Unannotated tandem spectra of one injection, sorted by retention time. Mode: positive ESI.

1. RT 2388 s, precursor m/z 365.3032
(95.0852, 94); (118.9918, 43); (123.1168, 100); (155.1073, 64); (178.1452, 38)
(203.0540, 45); (219.8058, 35); (229.9816, 35); (231.9081, 32); (347.3276, 63)
(347.9149, 36)

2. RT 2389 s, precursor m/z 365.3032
(95.1082, 7); (109.0358, 4); (113.0852, 7); (141.1132, 5); (155.1132, 6)
(161.0548, 4); (165.1905, 6); (193.1791, 4); (195.1737, 5); (196.9029, 8)
(203.0627, 8); (205.2638, 5); (207.0697, 6); (211.2290, 6); (221.1454, 4)
(280.3138, 6); (287.2678, 5); (295.2859, 4); (305.1330, 11); (307.3549, 8)
(315.3654, 6); (319.2587, 5); (321.3718, 5); (323.2070, 6); (324.7708, 4)
(338.2826, 5); (347.3756, 100); (348.0601, 13)

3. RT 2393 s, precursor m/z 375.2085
(263.0834, 20); (319.1460, 73); (375.2084, 100)

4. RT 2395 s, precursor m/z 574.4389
(292.2066, 13); (311.2776, 11); (312.2428, 19); (313.2970, 40); (399.4555, 9)
(452.4065, 11); (460.3500, 12); (461.4808, 26); (469.4830, 10); (479.1317, 9)
(487.4205, 16); (489.3572, 16); (490.4081, 12); (511.5009, 28); (515.7385, 28)
(516.6022, 23); (517.5494, 12); (518.4268, 54); (522.2459, 42); (528.9921, 18)
(529.8226, 48); (530.7234, 19); (543.8770, 19); (546.4576, 13); (556.5597, 100)
(557.5031, 58); (558.6266, 12); (565.3307, 17)

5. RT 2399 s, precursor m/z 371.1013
(149.0450, 6); (195.0363, 4); (266.9991, 36); (268.2632, 3); (268.9769, 3)
(281.0515, 8); (285.0099, 100); (299.0621, 6); (325.3293, 7); (342.3730, 14)
(343.3763, 4); (352.3571, 6); (355.0703, 77)

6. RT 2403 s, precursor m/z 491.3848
(149.0565, 5); (152.1174, 4); (153.0968, 4); (211.2227, 4); (219.1722, 3)
(227.1944, 7); (290.3631, 4); (317.8799, 5); (345.3784, 3); (377.4530, 4)
(390.0598, 4); (406.2773, 3); (407.3048, 4); (409.3827, 4); (417.4427, 6)
(431.3591, 23); (434.5167, 12); (435.3883, 17); (437.3158, 5); (446.8005, 5)
(450.0584, 6); (464.8494, 5); (473.5496, 100); (474.5179, 11); (482.6773, 6)
(483.4507, 5)

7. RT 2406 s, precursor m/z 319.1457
(123.1196, 5); (132.9803, 5); (135.0116, 4); (137.1410, 4); (149.1186, 4)
(151.1077, 32); (175.1068, 4); (189.1342, 4); (191.1212, 4); (200.9613, 4)
(202.1637, 15); (235.0010, 5); (257.1979, 4); (258.2110, 4); (259.0771, 4)
(263.1541, 100); (263.9833, 7); (273.2594, 4); (278.0055, 3); (301.2328, 45)

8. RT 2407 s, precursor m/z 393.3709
(71.0474, 7); (111.0995, 4); (149.0456, 20); (150.0707, 13); (151.0913, 8)
(165.2039, 12); (168.0526, 4); (169.0973, 4); (177.1175, 4); (189.1881, 4)
(207.2168, 9); (225.7816, 4); (241.2838, 4); (253.1993, 6); (263.2712, 3)
(271.2653, 4); (277.3021, 11); (280.3300, 9); (281.2491, 20); (307.9168, 6)
(309.3201, 10); (317.6646, 4); (319.3958, 4); (333.2265, 9); (347.2622, 5)
(350.2372, 6); (375.4038, 100); (376.4359, 46)

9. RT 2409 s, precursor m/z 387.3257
(173.0673, 9); (201.0584, 100); (203.1414, 3); (217.1945, 5); (219.0451, 10)
(243.1487, 9); (369.2653, 11)

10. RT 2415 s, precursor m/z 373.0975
(128.9537, 4); (266.9980, 4); (268.9966, 15); (283.2627, 4); (285.0087, 10)
(286.0110, 7); (287.0065, 48); (357.0675, 100)

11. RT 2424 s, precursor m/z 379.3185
(109.1244, 5); (123.0442, 5); (125.0950, 3); (135.1310, 3); (151.1686, 6)
(155.1472, 4); (165.1738, 5); (179.2202, 4); (193.2292, 6); (217.1133, 3)
(225.2635, 9); (235.2022, 3); (239.2979, 9); (253.2955, 8); (267.3294, 11)
(291.3230, 4); (295.2517, 9); (309.3808, 5); (319.1637, 6); (321.8395, 5)
(337.1895, 6); (361.4397, 100); (362.3064, 8)

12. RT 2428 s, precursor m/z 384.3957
(107.0125, 5); (129.0249, 4); (131.1128, 6); (153.1223, 5); (163.0558, 7)
(170.1502, 6); (210.2104, 5); (248.2971, 5); (258.1936, 4); (270.3116, 8)
(271.2072, 14); (272.2704, 12); (298.2906, 5); (299.1971, 10); (310.3865, 100)
(311.3333, 10); (321.2504, 4); (323.3600, 93); (326.0036, 12); (327.1236, 8)
(337.3510, 19); (339.2609, 17); (340.9557, 4); (342.3551, 14); (347.9117, 5)
(349.3390, 5); (366.4291, 89); (367.3681, 68)

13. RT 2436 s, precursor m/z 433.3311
(83.0255, 5); (85.0398, 62); (99.0636, 19); (127.0354, 93); (140.1783, 4)
(141.0741, 85); (148.9637, 12); (167.0074, 11); (275.1055, 100); (289.2106, 63)
(293.1790, 100); (307.1996, 61); (320.9389, 10); (322.9439, 5); (415.4154, 11)
(416.4525, 7)

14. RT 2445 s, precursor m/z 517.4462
(363.3204, 18); (405.3120, 100); (445.3933, 3); (461.3300, 3); (499.4288, 5)
(502.5030, 14)

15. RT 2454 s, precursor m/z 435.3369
(85.0613, 27); (86.1160, 9); (123.0608, 8); (127.0596, 33); (128.1370, 35)
(141.1510, 31); (150.1371, 9); (151.1261, 12); (193.1753, 6); (276.2989, 22)
(277.2657, 29); (289.2815, 14); (290.2973, 18); (291.2403, 21); (293.3038, 7)
(294.2511, 13); (295.2464, 25); (305.2186, 10); (308.3331, 10); (309.3128, 32)
(321.0364, 6); (323.0334, 33); (351.2792, 8); (375.2302, 25); (393.6549, 10)
(399.4783, 12); (417.4281, 100); (418.5005, 11)

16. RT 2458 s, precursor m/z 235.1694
(118.1572, 100); (135.1037, 3); (137.0268, 3); (142.9609, 5); (151.1698, 4)
(157.0911, 3); (179.1669, 7); (189.1841, 7); (190.1637, 3); (193.1552, 14)
(217.2183, 17); (218.1645, 6)

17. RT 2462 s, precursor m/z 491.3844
(123.0692, 3); (178.9551, 5); (227.1395, 5); (267.1978, 3); (295.2502, 4)
(322.0618, 3); (323.3931, 4); (325.3315, 3); (347.3835, 6); (359.3176, 6)
(375.4477, 3); (403.2543, 6); (404.0716, 5); (405.9767, 6); (417.4455, 6)
(431.4405, 27); (433.4264, 18); (434.4362, 4); (435.3593, 14); (441.9723, 3)
(446.3495, 3); (446.9698, 3); (449.3105, 7); (455.5402, 18); (461.8416, 6)
(473.4053, 100); (474.4420, 9)

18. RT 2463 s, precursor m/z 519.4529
(353.4122, 4); (363.3532, 4); (364.3605, 9); (365.3761, 15); (405.4150, 10)
(406.3032, 69); (407.3411, 100); (447.5178, 10); (459.3376, 4); (461.4316, 3)
(501.4470, 16); (504.5324, 16); (510.8163, 3)

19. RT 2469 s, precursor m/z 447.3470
(123.0353, 4); (137.0864, 5); (138.9754, 5); (141.1663, 54); (148.8931, 7)
(151.1230, 4); (163.1918, 11); (187.1971, 5); (241.1607, 3); (289.1475, 100)
(291.1879, 4); (293.2836, 8); (307.2606, 33); (359.6938, 6); (362.1357, 8)
(363.2393, 10); (377.4394, 5); (381.4106, 4); (391.3029, 75); (392.4055, 3)
(401.3716, 4); (406.8320, 4); (411.3723, 6); (428.7915, 4); (429.4812, 48)
(430.5060, 26); (431.2845, 50); (438.9273, 5)

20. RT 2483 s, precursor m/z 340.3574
(128.9537, 1); (340.3574, 100)

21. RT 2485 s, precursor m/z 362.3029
(79.1134, 8); (95.0714, 20); (125.1522, 26); (132.1532, 16); (133.1330, 22)
(136.1204, 15); (146.1529, 9); (177.1781, 8); (185.9907, 9); (192.0095, 7)
(193.2051, 12); (201.2581, 15); (212.1800, 7); (243.1002, 11); (248.1427, 7)
(251.2499, 28); (253.1658, 21); (260.2666, 7); (270.2263, 12); (279.1571, 13)
(299.2432, 10); (306.1828, 18); (319.3673, 14); (320.2481, 25); (321.1241, 14)
(326.3431, 24); (328.3630, 10); (344.4038, 100)

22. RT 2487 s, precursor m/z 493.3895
(118.1090, 5); (181.1045, 4); (223.1749, 8); (239.2746, 3); (271.2825, 5)
(325.3358, 4); (335.1853, 4); (336.9956, 4); (361.3618, 3); (379.4035, 3)
(381.2143, 4); (391.4197, 4); (409.0236, 4); (425.3556, 6); (432.2338, 6)
(433.3857, 30); (434.3316, 6); (445.5477, 3); (446.4673, 3); (447.4193, 3)
(448.3798, 10); (449.3812, 9); (451.3725, 7); (452.2993, 3); (475.4538, 100)
(477.3028, 6)

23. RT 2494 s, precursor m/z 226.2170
(96.0614, 4); (100.1356, 26); (100.9788, 13); (116.9604, 6); (126.1190, 13)
(127.1705, 13); (140.9477, 4); (147.9521, 16); (149.1276, 9); (152.1210, 5)
(154.9622, 52); (163.0268, 8); (166.0931, 60); (167.0715, 67); (169.1151, 15)
(170.1209, 7); (180.1432, 54); (182.0170, 15); (183.8961, 7); (192.1476, 7)
(193.1240, 13); (208.2579, 100); (209.1055, 20)

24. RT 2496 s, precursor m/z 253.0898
(97.1077, 4); (125.0117, 6); (133.1061, 6); (151.1848, 3); (175.0315, 8)
(177.0577, 8); (183.1201, 4); (193.2450, 8); (194.9821, 39); (195.9965, 10)
(197.1681, 9); (207.2277, 12); (211.0484, 29); (217.2275, 12); (225.2253, 12)
(235.1896, 100); (236.2681, 12)

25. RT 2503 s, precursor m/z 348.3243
(86.0983, 5); (110.0143, 10); (123.0253, 9); (130.0709, 5); (138.1095, 13)
(158.1318, 7); (180.0772, 27); (189.1677, 12); (203.2144, 19); (211.0793, 8)
(231.2127, 4); (243.1026, 6); (263.1620, 12); (271.2325, 7); (273.1042, 11)
(278.0609, 9); (288.1495, 18); (292.0557, 13); (305.2531, 25); (307.2655, 19)
(313.3111, 32); (325.0598, 15); (330.3484, 100); (331.2388, 62); (332.1624, 10)
(340.1718, 18)

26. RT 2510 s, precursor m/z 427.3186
(111.1302, 7); (129.0152, 11); (142.9658, 6); (149.1884, 4); (185.1106, 19)
(189.1492, 5); (203.1882, 5); (211.1232, 5); (217.0413, 51); (259.1797, 6)
(263.1214, 4); (269.2157, 100); (287.2518, 24); (291.1328, 5); (301.2304, 5)
(307.3092, 48); (309.1878, 4); (310.7241, 4); (315.2146, 23); (353.3095, 6)
(367.3337, 13); (369.2578, 5); (371.2340, 7); (383.3562, 5); (399.4737, 4)
(409.2944, 54); (410.4149, 34); (418.3770, 7)

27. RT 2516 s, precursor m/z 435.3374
(85.0493, 36); (86.0446, 13); (99.1036, 15); (127.0700, 52); (128.0631, 40)
(140.9905, 37); (142.0594, 40); (143.0871, 14); (149.0185, 9); (151.1033, 8)
(275.1311, 15); (276.2006, 41); (277.1768, 52); (289.2055, 31); (290.1100, 59)
(291.1136, 60); (294.2153, 9); (295.1905, 12); (308.1700, 18); (309.1909, 22)
(321.0002, 16); (323.0064, 20); (324.9823, 8); (375.3812, 25); (377.4472, 43)
(389.4399, 9); (393.4729, 8); (417.4020, 100)

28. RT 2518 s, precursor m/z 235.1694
(97.0519, 5); (118.1322, 100); (137.1692, 4); (151.0072, 4); (175.1379, 6)
(179.1599, 14); (189.1370, 7); (193.0301, 9); (199.9858, 4); (207.1703, 5)
(217.1828, 12); (218.0403, 7); (220.1948, 9)

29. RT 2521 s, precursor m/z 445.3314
(83.1139, 4); (85.0304, 8); (99.0899, 6); (139.0531, 42); (141.1168, 19)
(148.9402, 7); (287.2042, 6); (289.1077, 26); (297.1522, 3); (299.2549, 3)
(305.1270, 18); (307.1695, 94); (333.2243, 4); (360.1145, 5); (387.2739, 3)
(427.4027, 33); (429.0462, 100); (436.7078, 5)

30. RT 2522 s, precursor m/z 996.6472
(310.7604, 12); (492.4545, 53); (510.5917, 26); (654.4828, 19); (660.8712, 26)
(674.3757, 24); (676.7854, 17); (681.5213, 36); (747.6801, 19); (778.6155, 41)
(805.4494, 27); (818.6327, 23); (834.5775, 27); (856.6152, 59); (880.1348, 16)
(898.5796, 14); (906.5809, 25); (909.6121, 30); (910.6175, 16); (911.6167, 20)
(915.7192, 21); (920.9542, 31); (936.6449, 53); (938.4144, 17); (958.6862, 22)
(964.4741, 21); (978.9053, 100); (979.8630, 36)

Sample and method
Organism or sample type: Homo sapiens
Mass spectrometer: LTQ Orbitrap Velos
Study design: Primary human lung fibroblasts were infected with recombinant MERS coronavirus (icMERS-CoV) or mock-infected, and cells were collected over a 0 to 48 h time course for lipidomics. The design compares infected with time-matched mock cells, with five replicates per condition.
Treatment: mock infection (no virus)
Method: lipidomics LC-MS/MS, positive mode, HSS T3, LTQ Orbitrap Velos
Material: primary lung fibroblasts
Time: 0 h
Project: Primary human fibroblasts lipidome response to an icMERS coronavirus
